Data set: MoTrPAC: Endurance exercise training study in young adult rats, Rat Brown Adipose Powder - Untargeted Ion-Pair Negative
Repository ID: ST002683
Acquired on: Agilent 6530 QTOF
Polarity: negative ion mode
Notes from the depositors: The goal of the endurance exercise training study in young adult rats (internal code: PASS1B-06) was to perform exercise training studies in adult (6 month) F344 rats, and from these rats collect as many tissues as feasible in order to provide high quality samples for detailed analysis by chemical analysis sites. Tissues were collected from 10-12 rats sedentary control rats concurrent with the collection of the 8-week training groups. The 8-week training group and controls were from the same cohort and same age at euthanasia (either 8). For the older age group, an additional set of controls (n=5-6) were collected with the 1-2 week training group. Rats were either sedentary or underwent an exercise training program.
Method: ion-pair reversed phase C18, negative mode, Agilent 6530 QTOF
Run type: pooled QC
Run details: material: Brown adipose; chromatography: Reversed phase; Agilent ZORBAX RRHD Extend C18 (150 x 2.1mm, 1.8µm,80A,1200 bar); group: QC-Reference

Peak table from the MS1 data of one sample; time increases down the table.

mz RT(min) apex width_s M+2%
576.106 9.14 3.2e3 6 -
245.035 9.14 3.2e3 25 -
223.979 9.18 2.4e3 5 -
117.020 9.18 2.3e3 6 -
565.837 9.19 2.1e3 16 -
338.067 9.19 2.0e3 5 -
304.061 9.23 3.5e3 6 -
714.112 9.24 9.5e3 6 -
536.068 9.24 3.1e3 5 -
651.117 9.24 2.8e3 6 -
862.151 9.24 2.4e3 6 -
799.091 9.24 2.0e3 7 -
78.960 9.26 3.3e3 6 -
210.029 9.26 2.8e3 7 -
1051.945 9.28 7.8e3 4 -
996.012 9.28 2.5e3 4 -
805.985 9.28 2.2e3 4 -
316.921 9.29 2.1e3 7 -
571.854 9.31 2.6e3 15 -
650.815 9.31 2.1e3 16 -
161.914 9.33 4.6e3 16 -
486.877 9.33 3.4e3 16 -
698.117 9.33 3.2e3 5 -
741.811 9.33 2.1e3 6 -
735.793 9.33 2.0e3 14 -
622.069 9.36 3.5e3 6 -
841.963 9.36 3.1e3 7 -
1153.084 9.38 8.2e3 5 24
1175.069 9.38 5.6e3 5 -
756.986 9.38 5.4e3 7 -
665.991 9.38 4.7e3 6 -
750.967 9.38 2.2e3 6 -
650.028 9.39 5.6e3 7 -
663.014 9.39 2.2e3 6 -
706.000 9.41 3.2e3 5 -
704.043 9.41 2.9e3 7 -
707.018 9.43 7.4e3 6 11
710.058 9.43 4.6e3 6 -
791.994 9.43 3.9e3 9 -
924.266 9.43 3.5e3 8 -
728.998 9.43 2.0e3 4 -
882.990 9.44 4.6e3 8 11
876.973 9.44 2.8e3 8 -
967.967 9.44 2.6e3 8 -
535.037 9.46 4.5e3 6 -
386.033 9.48 4.0e3 6 -
347.005 9.48 2.0e3 4 -
174.041 9.49 4.8e3 6 -
259.018 9.49 4.0e3 6 -
735.792 9.54 2.3e3 11 -
588.074 9.56 9.0e3 6 7
401.899 9.56 3.5e3 21 -
486.877 9.56 3.5e3 19 -
115.921 9.56 2.3e3 28 -
383.984 9.58 2.0e3 20 -
161.914 9.59 4.9e3 31 -
336.072 9.59 3.5e3 6 -
656.832 9.59 3.3e3 17 -
480.860 9.59 2.3e3 12 -
571.854 9.61 3.1e3 21 -
231.944 9.61 2.5e3 23 -
580.046 9.66 4.0e3 6 -
750.000 9.66 2.5e3 6 -
650.815 9.66 2.5e3 19 -
665.025 9.68 5.2e3 6 -
398.952 9.68 2.2e3 3 -
316.921 9.69 2.1e3 20 -
115.041 9.71 3.0e3 6 -
245.024 9.73 4.5e3 6 -
160.045 9.73 3.8e3 5 -
487.974 9.73 3.2e3 6 -
442.017 9.73 2.8e3 7 -
200.018 9.73 2.8e3 7 -
242.047 9.73 2.7e3 5 -
402.997 9.74 8.4e3 7 8
375.228 9.76 3.4e3 7 -
255.954 9.76 2.2e3 5 -
137.038 9.78 5.4e3 4 -
369.277 9.78 5.1e3 9 -
222.016 9.78 2.9e3 5 -
295.028 9.78 2.9e3 6 -
297.066 9.78 2.5e3 4 -
193.172 9.78 2.4e3 29 -
298.002 9.78 2.0e3 5 -
119.036 9.79 3.1e3 8 -
132.924 9.79 2.2e3 12 -
59.015 9.81 7.7e3 13 -
840.036 9.81 3.9e3 6 -
424.126 9.86 6.0e3 5 -
361.130 9.86 2.5e3 5 -
762.085 9.86 2.2e3 6 -
280.159 9.88 4.2e3 39 -
784.065 9.88 3.1e3 5 -
686.100 9.89 5.0e3 6 -
545.973 9.91 3.9e3 5 -
523.990 9.91 3.1e3 6 -
702.938 9.93 3.3e3 6 -
875.033 9.94 8.6e3 5 -
572.080 9.94 6.8e3 6 -
448.005 9.94 6.8e3 6 -
617.960 9.94 4.6e3 6 -
897.017 9.94 3.4e3 5 -
441.041 9.94 2.2e3 6 -
609.130 9.99 2.3e3 14 -
297.980 10.01 2.8e3 6 -
309.936 10.01 2.3e3 10 -
191.020 10.03 4.8e3 6 -
275.998 10.03 3.7e3 6 -
674.084 10.06 2.4e3 8 -
662.156 10.08 2.2e3 6 -
832.571 10.09 4.0e3 46 -
916.212 10.11 2.7e3 7 -
263.028 10.11 2.1e3 5 -
178.051 10.11 2.0e3 6 -
493.107 10.13 2.2e3 7 -
305.026 10.14 2.3e3 5 -
352.246 10.16 2.1e3 22 -
836.549 10.19 3.0e3 30 -
833.574 10.21 2.7e3 28 -
326.194 10.26 4.8e3 64 -
835.546 10.27 5.8e3 34 -
124.984 10.29 6.8e3 27 -
345.135 10.37 7.9e3 6 -
303.084 10.42 4.1e3 6 -
325.065 10.42 3.0e3 4 -
410.043 10.42 2.4e3 4 -
464.097 10.46 2.7e3 5 -
212.002 10.52 3.6e3 4 -
721.868 10.52 2.1e3 5 -
685.044 10.54 9.2e3 6 14
527.045 10.54 4.0e3 6 -
933.960 10.54 2.2e3 7 -
1047.153 10.54 2.1e3 6 -
883.212 10.56 6.4e3 5 -
512.114 10.56 5.6e3 7 -
509.140 10.56 5.2e3 6 -
795.261 10.56 5.2e3 4 18
594.051 10.56 5.1e3 6 -
530.038 10.56 5.1e3 6 -
1081.382 10.56 4.6e3 4 -
764.006 10.56 4.4e3 6 -
968.188 10.56 4.4e3 5 -
509.072 10.56 4.0e3 6 -
130.944 10.56 4.0e3 7 -
854.998 10.56 3.8e3 5 -
1053.169 10.56 3.5e3 4 -
679.028 10.56 3.4e3 7 -
848.983 10.56 3.3e3 6 -
877.196 10.56 3.3e3 4 -
1166.357 10.56 3.0e3 4 -
939.980 10.56 2.7e3 5 -
506.098 10.56 2.4e3 5 -
443.065 10.56 2.3e3 6 -
962.176 10.56 2.2e3 4 -
597.091 10.56 2.2e3 6 -
132.924 10.56 2.1e3 8 -
477.084 10.56 2.0e3 5 -
770.022 10.57 6.9e3 6 -
594.116 10.57 2.0e3 7 -
565.837 10.61 4.6e3 16 -
735.792 10.61 4.4e3 12 -
650.814 10.62 5.5e3 15 -
395.882 10.62 5.3e3 17 -
480.859 10.62 3.8e3 12 -
868.063 10.62 2.6e3 19 -
432.128 10.62 2.3e3 5 -
820.770 10.64 3.1e3 24 -
953.041 10.64 3.0e3 13 -
685.987 10.64 2.9e3 4 -
962.900 10.64 2.6e3 5 -
1047.876 10.64 2.5e3 5 -
601.009 10.66 7.7e3 4 -
707.968 10.66 4.1e3 6 -
792.945 10.66 3.5e3 5 -
877.921 10.66 2.9e3 7 -
905.747 10.67 3.1e3 11 -
310.904 10.67 2.4e3 14 -
990.725 10.67 2.0e3 16 -
891.110 10.72 3.3e3 6 -
869.127 10.72 2.7e3 6 -
976.087 10.72 2.3e3 6 -
806.131 10.74 3.7e3 6 -
480.116 10.82 3.2e3 5 -
162.982 10.82 3.0e3 4 -
417.120 10.84 4.2e3 6 -
527.971 10.86 5.0e3 9 -
521.007 10.86 2.8e3 13 -
612.948 10.87 2.8e3 10 -
634.930 10.87 2.0e3 9 -
744.085 10.91 5.4e3 6 -
766.066 10.91 2.3e3 7 -
1051.943 10.96 2.8e3 5 -
497.076 10.96 2.2e3 5 -
143.992 11.14 2.2e3 19 -
187.007 11.19 5.7e3 4 -
194.989 11.21 8.1e3 6 -
459.193 11.21 2.6e3 7 -
379.296 11.21 2.5e3 5 -
395.149 11.22 7.6e3 22 -
63.993 11.22 6.4e3 10 -
